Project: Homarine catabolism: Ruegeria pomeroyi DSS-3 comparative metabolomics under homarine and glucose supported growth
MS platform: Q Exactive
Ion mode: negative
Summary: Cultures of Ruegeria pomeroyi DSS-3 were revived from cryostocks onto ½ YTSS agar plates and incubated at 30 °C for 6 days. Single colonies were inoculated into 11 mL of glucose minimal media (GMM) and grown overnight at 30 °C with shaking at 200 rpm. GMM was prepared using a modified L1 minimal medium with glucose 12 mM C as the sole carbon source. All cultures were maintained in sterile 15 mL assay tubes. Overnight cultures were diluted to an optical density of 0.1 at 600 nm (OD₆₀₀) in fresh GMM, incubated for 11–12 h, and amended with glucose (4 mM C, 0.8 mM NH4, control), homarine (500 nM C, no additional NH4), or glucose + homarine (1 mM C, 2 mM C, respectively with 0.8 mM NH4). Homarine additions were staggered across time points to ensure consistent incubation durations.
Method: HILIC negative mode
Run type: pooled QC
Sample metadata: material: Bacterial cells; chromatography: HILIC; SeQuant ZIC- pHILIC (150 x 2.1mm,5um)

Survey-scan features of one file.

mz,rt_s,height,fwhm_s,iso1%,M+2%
103.0289,1422,5.8e4,14,-,-
84.9895,1422,5.2e4,5,-,-
199.0727,1422,4.7e4,8,-,-
179.0645,1422,4.7e4,7,-,-
236.0786,1423,7.9e4,7,-,-
226.8776,1423,7.5e4,24,-,-
142.0499,1423,5.4e4,8,-,-
95.9789,1424,3.3e5,61,-,-
61.0167,1424,3.0e5,5,-,-
121.0284,1424,1.3e5,29,-,-
100.0221,1424,5.3e4,10,-,-
183.0515,1425,8.0e4,11,-,-
137.0710,1425,7.3e4,11,-,-
127.0389,1425,6.8e4,6,-,-
161.0823,1426,1.0e5,76,-,-
176.0820,1426,9.6e4,33,-,-
163.0253,1426,8.8e4,53,-,-
230.1043,1426,7.9e4,45,-,-
237.0626,1426,6.4e4,8,-,-
91.0208,1427,1.7e5,115,-,-
191.0932,1427,1.2e5,60,-,-
122.0712,1427,7.8e4,59,-,-
108.0079,1427,7.5e4,12,-,-
202.0616,1427,7.4e4,10,-,-
141.0488,1427,6.4e4,9,-,-
216.0523,1427,5.8e4,10,-,-
186.0666,1427,5.6e4,7,-,-
87.0187,1428,2.5e5,29,-,-
246.0995,1428,1.0e5,87,-,-
174.0413,1428,9.3e4,40,-,-
63.9994,1428,8.5e4,71,-,-
118.0134,1428,7.6e4,7,-,-
204.0772,1428,6.7e4,9,-,-
167.0648,1428,5.5e4,4,-,-
133.0590,1429,1.7e5,49,-,-
152.0820,1429,7.9e4,31,-,-
146.0458,1429,6.3e4,8,-,-
61.0088,1430,1.0e5,31,-,-
137.0457,1430,3.3e5,40,-,-
102.0184,1430,3.0e5,17,-,-
